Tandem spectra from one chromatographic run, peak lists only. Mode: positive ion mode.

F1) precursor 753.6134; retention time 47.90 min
strong (>30%): 184.0040
medium (5-30%): 185.0240 186.0470
weak (<5%): 85.1120 102.0940 125.0270 146.9410 376.6920 396.6981 491.2040 509.8801 551.1090 570.7040 737.6020

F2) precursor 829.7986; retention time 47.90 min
strong (>30%): 570.5701
medium (5-30%): 184.0730 225.2080 272.2501 523.5320 646.5820
weak (<5%): 71.0110 81.0531 82.9700 86.0400 95.0460 97.1051 98.9750 111.0600 121.1500 123.0870 135.1690 137.1390 184.9491 254.2780 337.1141 342.8161 550.4710 551.9990 554.3860 600.9100 601.7380 812.0470

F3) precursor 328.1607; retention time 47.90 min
strong (>30%): 221.1201 224.9370 239.0900
medium (5-30%): 56.9530 71.0170 73.0241 91.0491 99.0611 226.9690
weak (<5%): 84.9970 86.0731 87.9990 92.9660 96.0490 101.0171 122.9141 146.9901 153.1370 154.0700 156.1681 167.1061 233.0910 233.8940 237.0601 237.9560 240.0881 241.9901 244.0990

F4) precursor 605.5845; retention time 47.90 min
strong (>30%): 81.0960 95.0960 265.1841 299.2671 570.4651
medium (5-30%): 66.9270 69.0280 71.0490 83.0720 85.0970 97.1360 99.0080 109.0910 111.1181 121.0500 123.1370 135.0490 149.1060 272.1941 305.1200 346.9050 457.9411 514.8340 547.8361 570.7730
weak (<5%): 299.7821 368.0451 521.7240

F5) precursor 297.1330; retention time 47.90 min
strong (>30%): 225.1131 227.0441
medium (5-30%): 56.9640 69.0510 71.0421 73.0470 75.0140 78.9420 81.0350 91.0410 92.9960 107.0960 110.8550 123.1210 226.1370 227.8940 229.0490 278.9991 281.0780 283.1150 297.1331
weak (<5%): 85.0890 95.0290 99.1030 109.0320 121.0500 125.1641 133.1141

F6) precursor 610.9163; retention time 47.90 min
strong (>30%): 355.2410 356.0440
medium (5-30%): 73.0421 149.0311 221.1350 238.8770 239.2280 285.1380 286.0431 294.9221 299.0390 299.9170 300.2500 345.0140 354.8960 356.8700 384.9240 402.0500 415.8060 426.7390 427.1460 441.7230 468.9250 472.8870 485.0791 510.9501 514.7950 542.9670

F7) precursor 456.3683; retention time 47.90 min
strong (>30%): 74.0751 88.0480 231.1880
medium (5-30%): 59.0210 59.9510 70.9791 84.9590 111.1201 131.1380 142.9830 147.0921 165.1410 187.0770 201.0040 232.0760 240.1240 249.1150 255.8941 309.2421 328.1750 350.8190 354.4191 358.7931 382.8361 401.2050 411.3350 428.0311 438.2231

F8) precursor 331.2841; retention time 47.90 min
strong (>30%): 98.9520
medium (5-30%): 57.0231 71.0161 73.0161 80.9500 82.8790 85.0700 88.0510 91.0610 95.0680 107.9921 109.0750 123.0380 148.9570 161.1200 175.0491 176.9081 223.1721 229.0010 242.0880 271.0461 313.2490
weak (<5%): 55.0191 89.0620 92.0450 97.0420 102.0690 149.8801

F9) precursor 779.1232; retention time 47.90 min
strong (>30%): 102.1190 359.9350 387.8130 429.7540 440.9280 441.7411 469.9140 470.7631 471.8260 514.1550 517.0231 517.6761 544.9891 549.8881 581.9850 595.0181 609.1680 613.8351 719.0600
medium (5-30%): 228.9690 427.6990 443.8801 486.8350 512.9460 545.7120 555.9760 581.1370 586.0071

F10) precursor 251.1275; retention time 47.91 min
strong (>30%): 58.9411
medium (5-30%): 56.9261 95.0070 98.9510 120.0451 148.9440 162.9950 233.0560
weak (<5%): 40.9600 80.9290 84.9900 97.1110 105.0861 117.0230 118.9250 123.1461 131.0161 135.1140 137.0790 145.0991 152.1460 152.8660 175.0260 177.0540 191.0850 193.0161 209.2170 215.0280

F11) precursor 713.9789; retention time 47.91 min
strong (>30%): 354.7240 382.8000 424.9280 439.8240 466.9151 481.8130 508.8831 512.8431 540.8990 577.0220 603.8701
medium (5-30%): 397.2450 397.7570 398.6790 423.1660 438.9950 465.8940 470.5720 493.7811 520.0081 534.9091 551.3710 561.8880 563.0430 589.6760 590.0400 604.2690 713.9791

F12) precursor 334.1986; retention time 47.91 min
strong (>30%): 88.0041 102.0741 148.9720
medium (5-30%): 57.0321 71.0291 80.9941 85.0360 120.9481 123.1161 125.0870 135.1480 142.0461 151.1441 163.0931 164.9181 167.0840 177.1780 197.1740 240.9050 241.2840 247.1150 247.9831 253.1971 261.1460 271.1480 275.3160 289.0921 317.1781

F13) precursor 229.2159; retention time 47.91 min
strong (>30%): 100.0831
medium (5-30%): 54.9550 83.0660 104.9961 114.1270 115.0280 150.9841
weak (<5%): 55.9740 56.9690 71.0470 73.0660 81.0620 97.0271 101.1030 108.1361 109.0410 129.0960 132.9950 141.0030 142.0750 145.1331 158.9481 168.9950 173.0460 185.0940 201.1330 210.8371 211.2240

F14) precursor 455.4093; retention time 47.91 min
strong (>30%): 231.1270
medium (5-30%): 56.9030 71.0610 97.1210 102.0530 118.1140 143.0630 149.0751 167.0610 177.1740 184.1311 213.1341 217.1990 282.8510 326.1990 353.0220 355.7610 357.4351 357.8600 384.2271 386.1190 397.6710 413.4510 413.8060 414.8170 437.0840 437.4220 437.7690

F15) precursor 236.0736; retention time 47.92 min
strong (>30%): 56.9961 94.8751 102.0650 141.0930 180.1540 219.0460
medium (5-30%): 55.9871 57.9980 58.9840 77.0160 104.9921 109.0561 124.1301 133.1301 176.0801 178.1521 179.1240 207.8821 218.1671
weak (<5%): 93.0211 101.0150 120.1191 120.9951 134.0260 159.0320 162.0380 164.0660 194.1480

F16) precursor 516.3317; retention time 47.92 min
strong (>30%): 102.0440
medium (5-30%): 85.0580 119.0770 355.1320
weak (<5%): 57.0581 81.0600 90.0240 91.0150 126.9451 206.9800 244.2720 248.0500 281.1790 324.3220 327.1700 338.1280 351.0990 355.6591 363.0150 366.2000 410.2060 480.3661 498.4660

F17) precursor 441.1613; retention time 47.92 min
strong (>30%): 99.0190 352.0500
medium (5-30%): 88.0271 102.1100 159.0420 356.6880 370.4460 370.8620 381.3930
weak (<5%): 67.0980 69.0020 71.0141 88.9521 111.1281 133.0600 134.0890 142.9220 151.1250 152.9591 199.0251 217.0350 267.1890 331.0941 355.9320 371.3470 385.1490 399.0640 423.3910

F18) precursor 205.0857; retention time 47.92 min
strong (>30%): 121.1480 132.0261 133.0671 149.9940 165.0040 178.0271 188.0400
medium (5-30%): 54.9150 57.9400 69.0080 88.0030 96.9270 107.9470 114.9930 119.0341 121.9051 125.0400 133.8901 134.9440 146.0080 147.0040 147.8450 148.1670 148.9701 159.8760 161.1591 164.1130 194.0500

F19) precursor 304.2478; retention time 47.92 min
strong (>30%): 68.9851 111.0721
medium (5-30%): 87.9730 99.0790 113.0960
weak (<5%): 54.9331 56.9720 70.9770 74.0160 96.0211 96.8871 101.0900 102.1370 114.1041 117.1571 125.0000 137.1671 143.1030 147.0990 160.0160 161.0500 161.9330 173.0541 185.1590 199.0270 201.9931 215.1431 286.9270

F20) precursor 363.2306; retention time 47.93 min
strong (>30%): 56.9861 102.1050 148.9321
medium (5-30%): 250.9400
weak (<5%): 59.9701 80.9880 85.0030 89.0510 94.9970 97.1310 121.1530 123.1390 124.1640 133.1060 147.1160 150.9931 162.8151 177.1481 194.9241 213.0180 216.2390 216.9830 261.2180 263.1611 275.1951 307.1421 327.2761 345.2701

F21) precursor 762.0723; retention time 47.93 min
strong (>30%): 88.0681 102.1100
medium (5-30%): 74.0080 83.0381 184.0240 239.0070 286.2260 301.7870 302.0950 355.1071 356.8810 360.8841 383.8610 395.6700 401.7770 427.0381 433.8760 485.0270 505.4480 541.2100 541.9280 611.1460 618.8980 629.3701 654.0670 684.8431 735.0700 746.5370

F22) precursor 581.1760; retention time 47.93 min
strong (>30%): 197.0770 381.6681 412.1150 423.7171 424.0700
medium (5-30%): 189.0851 197.9981 352.8490 353.7280 359.7840 365.0970 382.2500 395.4530 410.9760 411.4001 464.8541 465.5490 465.8840 466.2521 480.7360 488.4940 497.8990 507.8391 508.3100 522.8950 549.7330 550.0360 564.2910

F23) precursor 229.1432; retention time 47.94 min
strong (>30%): 69.0031 99.9771
medium (5-30%): 54.9620 56.9381 81.0060 88.0601 97.0211 105.0690 107.9540 114.0380 115.0760 150.9911
weak (<5%): 66.8830 72.9500 84.9921 89.1080 109.0680 111.0100 119.0811 121.0280 123.0670 141.0810 142.1881 145.0230 159.0450 182.9970 187.0240 211.1950

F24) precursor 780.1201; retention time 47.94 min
strong (>30%): 88.0140 184.1080 523.9620 551.0550 582.9700 597.6061
medium (5-30%): 86.1020 146.9610 388.8381 396.7610 424.9060 429.9540 438.9380 439.8160 440.8930 466.8060 484.8130 508.7310 509.1750 549.1520 550.6201 568.7550 575.5610 582.5770 610.1171 650.7390 651.2030 721.4720

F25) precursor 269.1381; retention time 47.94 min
strong (>30%): 56.9680 99.0441 100.0130 158.1080
medium (5-30%): 55.0010 56.0570 67.0790 69.0531 71.0151 98.0521 102.0041 103.0811 109.0621 111.1180 114.1071 154.0520 155.0430 185.9840 196.9560 224.1801 227.7931 228.1930 233.9950
weak (<5%): 84.9020 125.1080 167.9281 214.1091 251.9031

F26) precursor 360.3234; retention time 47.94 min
strong (>30%): 98.9921 100.0350
medium (5-30%): 55.0351 56.9831 71.0221 81.1060 95.0451 97.1090 177.2121 270.1270
weak (<5%): 67.0041 72.9680 83.0790 84.9190 91.0490 109.1360 123.1601 134.9610 197.0980 207.0700 225.0320 225.7481 226.2191 238.0961 269.1230 285.1221 287.1300 341.0651

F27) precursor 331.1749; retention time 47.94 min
strong (>30%): 99.0081
medium (5-30%): 57.0160 71.0970 83.0580 92.0020 95.1210 108.0471 148.9850 229.0110 271.0480 313.2461
weak (<5%): 72.9920 88.1000 91.0930 97.0260 101.0150 108.9710 117.1000 121.0150 132.9301 150.0341 175.0280 176.8561 200.9161 227.9620 285.2111 288.9440 295.0590

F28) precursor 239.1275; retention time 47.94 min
strong (>30%): 56.9810 73.0430 89.0170 90.9891 104.9570 221.1411
medium (5-30%): 55.0190 58.9710 66.9100 69.0040 71.0291 81.0470 83.0840 84.9220 94.9551 97.0600 108.9851 123.1661 133.0891 136.9401 148.9651 151.2001 160.9100 163.1570 164.9170 179.1570 183.0990 211.0190

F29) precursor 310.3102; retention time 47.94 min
strong (>30%): 56.9600 58.9491 101.0240
medium (5-30%): 59.9560 68.9040 70.9881 81.0370 82.9920 88.1171 95.0480 111.0700 117.1500 120.9141 121.9470 123.0740 123.9450 131.1100 135.0890 140.8481 175.1091 177.0671 181.1270 207.9830 209.1001 233.2931 255.9900 275.3010 292.2100

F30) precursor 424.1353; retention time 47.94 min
strong (>30%): 99.0220
medium (5-30%): 88.9781 102.1030 133.0820 352.0670 353.4391 353.8270 381.6610
weak (<5%): 56.9450 73.9240 100.9971 142.0640 156.9930 175.1070 200.9410 202.1120 222.1471 238.9700 282.7840 313.0070 336.9010 352.4040 354.1711 355.8610 356.3260 371.1571 381.9720 389.4200

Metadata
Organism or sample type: Homo sapiens
Mass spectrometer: Orbitrap Eclipse
Material: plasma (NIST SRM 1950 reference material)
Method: MS/MS in quadrupole linear ion trap
Project: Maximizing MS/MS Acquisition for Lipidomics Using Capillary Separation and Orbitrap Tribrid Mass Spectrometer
